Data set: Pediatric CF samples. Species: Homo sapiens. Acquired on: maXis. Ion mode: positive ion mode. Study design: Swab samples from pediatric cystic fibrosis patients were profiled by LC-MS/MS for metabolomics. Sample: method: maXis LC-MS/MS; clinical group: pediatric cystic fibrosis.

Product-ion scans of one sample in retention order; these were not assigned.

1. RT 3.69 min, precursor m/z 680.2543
mz,intensity
337.1036,51
338.1093,7
365.1340,100
366.1392,19
367.1386,5

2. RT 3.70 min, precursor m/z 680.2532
mz,intensity
181.0485,4
337.1031,52
338.1079,8
365.1347,100
366.1377,20
367.1404,4

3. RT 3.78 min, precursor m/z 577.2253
mz,intensity
167.0701,5
168.0715,2
169.0730,2
217.0929,2
224.0743,2
233.0729,3
239.0797,2
261.1073,7
263.1214,7
265.1400,28
267.1553,6
269.1967,2
272.0844,2
305.1298,3
321.1196,2
325.9846,2
337.1034,34
338.1102,12
365.1348,18
366.1379,5
445.1820,2
577.2256,100

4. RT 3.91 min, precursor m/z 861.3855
mz,intensity
95.0872,9
133.0839,8
171.1008,9
211.0854,9
211.1287,8
247.0890,9
251.0916,9
337.1070,15
365.1331,14
431.1551,8
431.1815,8
575.1097,9
604.2082,8
624.1494,10
630.8942,8
675.1295,8
811.5571,11
823.1627,9
853.3855,10
854.9459,13
856.8688,10
861.3884,100

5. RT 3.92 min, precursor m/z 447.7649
mz,intensity
89.0586,56
102.0718,42
133.0845,77
134.0875,31
144.0790,32
175.0984,41
177.1135,100
181.0476,46
235.1362,49
241.1386,32
245.0705,40
259.0872,95
261.1234,32
262.1272,35
263.0790,42
282.0890,35
283.1745,35
407.0473,40
425.2319,43
445.1799,45
446.1767,41
446.2213,34

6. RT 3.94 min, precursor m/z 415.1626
mz,intensity
107.0497,5
125.0509,3
153.0233,4
171.0309,6
189.0415,6
207.0565,4
209.0477,19
215.0646,3
227.0577,62
228.0605,5
229.0902,4
245.0690,100
246.0712,10
247.1026,4
263.0783,59
264.0808,8
281.0916,5

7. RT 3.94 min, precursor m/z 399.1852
mz,intensity
191.0769,12
193.0708,18
203.0760,5
203.1137,9
211.0878,35
212.0806,8
213.0773,3
227.0575,6
229.0914,100
230.0928,17
231.0927,12
245.0661,7
247.1016,91
248.1035,17
249.0976,7
381.1758,17
382.1833,7
399.1823,14

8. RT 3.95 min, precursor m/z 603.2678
mz,intensity
227.0582,19
245.0694,35
263.0789,69
264.0842,5
281.0880,7
337.1009,3
365.1377,4
415.1615,100
416.1653,21
417.1624,5
433.1743,10

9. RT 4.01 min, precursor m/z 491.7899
mz,intensity
102.0641,10
107.0484,34
124.0786,9
133.0646,31
133.0845,100
144.0754,23
155.0993,9
166.0906,10
177.1122,52
187.1134,10
233.0782,9
265.1557,13
267.1546,10
281.1370,9
297.1476,21
305.1307,9
335.1318,9
337.1004,15
349.0626,10
373.1627,9
463.2534,10
467.0938,11

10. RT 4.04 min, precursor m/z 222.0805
mz,intensity
101.0224,4
103.0245,5
105.0334,50
121.0329,6
147.0497,6
149.0575,3
150.0618,4
163.0242,5
165.0594,7
181.0328,31
182.0358,3
183.0290,9
199.0448,100
200.0490,10
201.0444,9
207.0472,12
215.0219,6

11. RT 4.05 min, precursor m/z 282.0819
mz,intensity
93.0729,11
97.0320,13
105.0320,70
133.1007,14
146.0975,11
149.0578,47
170.0765,11
179.0002,22
179.0293,12
183.0324,18
189.0714,11
197.0136,25
199.0452,29
200.0433,41
201.0412,53
202.0209,12
207.1379,16
211.0781,22
215.0221,100
226.0611,25
227.0521,12
243.0702,14

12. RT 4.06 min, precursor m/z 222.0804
mz,intensity
103.0220,5
105.0332,49
106.0382,5
121.0357,4
145.0163,3
147.0503,3
149.0593,7
163.0224,8
165.0615,4
173.0179,4
181.0335,20
182.0337,4
183.0328,5
199.0439,100
200.0461,18
201.0447,13
207.0485,8
208.0512,3

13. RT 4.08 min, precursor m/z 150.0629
mz,intensity
77.0385,25
78.0454,6
105.0333,100
106.0356,14
134.0965,3
135.0999,5

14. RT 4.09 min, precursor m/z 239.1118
mz,intensity
77.0273,8
77.0412,12
93.0722,8
95.0861,10
105.0341,100
106.0378,11
113.0502,10
135.0585,9
149.0590,8
160.9857,11
163.0290,8
163.0782,8
168.9976,10
179.0013,12
181.0526,13
183.0303,13
195.9429,8
199.0360,11
200.0269,8
212.9829,14
215.0192,17
220.9996,10

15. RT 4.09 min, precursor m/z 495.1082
mz,intensity
107.0499,20
133.0618,9
151.0398,22
153.0528,11
160.9917,9
178.9999,10
181.0490,18
185.0807,12
197.0114,33
215.0213,100
216.0220,11
230.0695,7
233.0348,8
249.0432,41
267.0518,53
268.0546,8
285.0173,16
285.0644,91
286.0649,9
287.0225,7
303.0287,35
305.0282,15

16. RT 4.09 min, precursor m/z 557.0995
mz,intensity
89.0610,6
133.0887,6
177.1119,6
197.0177,7
215.0219,5
233.0778,13
249.0460,13
267.0523,23
269.0788,5
285.0616,48
286.0672,13
301.0531,6
328.0356,7
337.1034,5
338.0867,5
347.0097,78
347.1742,6
349.1629,12
349.1944,9
365.0236,100
366.0292,9
367.0234,11

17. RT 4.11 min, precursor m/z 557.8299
mz,intensity
89.0600,18
131.0697,17
133.0852,56
134.0915,16
177.1120,61
195.1249,19
222.1389,14
233.0761,42
283.1737,25
285.1111,12
289.1582,11
297.1417,15
337.1017,26
347.0067,38
349.1546,21
349.2018,21
351.1702,23
365.0251,100
366.0202,20
367.0204,14
519.1667,16
556.2854,12

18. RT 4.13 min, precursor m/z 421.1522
mz,intensity
105.0320,48
106.0357,18
149.0601,97
180.9906,16
181.0570,16
199.0588,13
210.1202,12
211.0615,17
211.0948,31
212.0630,13
215.0190,25
217.0929,13
219.0956,13
223.0913,12
225.0896,11
229.0730,48
233.0789,18
247.0836,100
252.0795,11
255.1017,10
272.1408,12
323.1296,14

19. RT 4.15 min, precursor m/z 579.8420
mz,intensity
89.0558,18
133.0857,96
175.0939,17
177.1104,67
221.1362,22
265.0999,18
265.1340,23
267.0509,15
267.1150,19
267.1541,21
291.1572,22
293.1304,14
337.1050,100
338.1016,35
339.1114,16
339.2229,14
365.1360,70
366.1402,82
367.1452,68
421.1569,56
422.1509,22
572.8823,16

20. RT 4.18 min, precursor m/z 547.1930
mz,intensity
233.0772,12
337.1032,100
338.1076,20

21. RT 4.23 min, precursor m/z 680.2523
mz,intensity
337.1045,50
338.1082,6
365.1349,100
366.1381,16

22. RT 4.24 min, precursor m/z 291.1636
mz,intensity
105.0340,4
139.0585,4
155.0376,4
157.0698,7
173.0460,6
175.0793,19
176.0802,4
191.0574,5
193.0913,100
194.0926,25
195.0903,7
209.0693,10
231.1027,5
237.1364,5
255.1450,6
273.1607,4

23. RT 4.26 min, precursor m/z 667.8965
mz,intensity
133.0845,100
135.1073,13
144.0722,13
166.0849,27
175.0959,14
179.1264,14
251.1629,22
265.1697,23
279.1332,13
283.1796,34
329.2059,13
337.1065,41
338.1068,20
351.1790,21
351.2082,27
353.0856,21
365.1329,36
534.6860,13
538.6796,15
560.1633,13
567.2961,14
665.9099,13

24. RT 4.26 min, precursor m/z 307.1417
mz,intensity
155.0373,15
173.0478,20
191.0589,28
209.0682,100
210.0739,7
227.0807,7

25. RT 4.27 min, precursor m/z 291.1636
mz,intensity
148.0745,4
155.0382,3
175.0810,18
176.0811,7
177.0780,5
193.0913,100
194.0906,17
195.0896,8
196.0898,4
209.0665,19
215.0223,8
231.1066,15
237.1288,5
238.1351,3
273.1555,12
275.1497,4

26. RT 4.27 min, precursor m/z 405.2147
mz,intensity
149.0584,5
155.0457,5
160.9907,4
173.0506,14
181.0479,9
191.0581,29
192.0658,8
194.0828,5
199.0769,6
209.0688,100
209.1200,5
211.0449,4
212.9336,4
219.1114,4
223.0999,5
227.0777,14
233.0714,4
245.1353,4
257.0434,4
267.1541,5
307.1387,7
362.9807,4

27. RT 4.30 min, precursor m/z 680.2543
mz,intensity
337.1027,51
338.1061,6
365.1350,100
366.1393,28

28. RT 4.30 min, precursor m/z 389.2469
mz,intensity
98.9734,5
147.0678,5
171.0681,5
172.0499,5
181.0492,6
199.0408,10
201.0376,5
207.0336,6
210.0712,5
221.0721,5
227.9132,5
231.1008,8
247.0892,6
247.9998,5
249.0419,4
262.0348,5
267.0555,5
275.1021,5
332.1606,6
365.0995,5
387.1063,8
389.2491,100

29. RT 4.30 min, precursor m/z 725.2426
mz,intensity
103.0524,8
133.0989,10
139.0725,9
151.0720,8
205.1205,8
233.0766,14
243.1158,8
266.1416,8
281.1421,11
282.1032,10
302.9525,9
337.1065,16
369.2282,8
399.1055,10
449.2435,9
457.1523,8
472.7690,8
501.0484,9
571.1809,9
638.5324,10
722.8779,12
725.2448,100

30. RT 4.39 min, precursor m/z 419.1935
mz,intensity
105.0323,15
163.0287,9
179.0020,9
179.0349,12
179.0699,10
197.0470,15
201.0766,11
203.0922,20
205.0783,13
211.0580,17
215.0237,15
219.0914,9
221.0966,18
229.0740,29
233.0730,12
245.0729,9
245.1037,15
247.0839,100
248.0856,16
265.0929,63
266.0979,10
315.0919,10
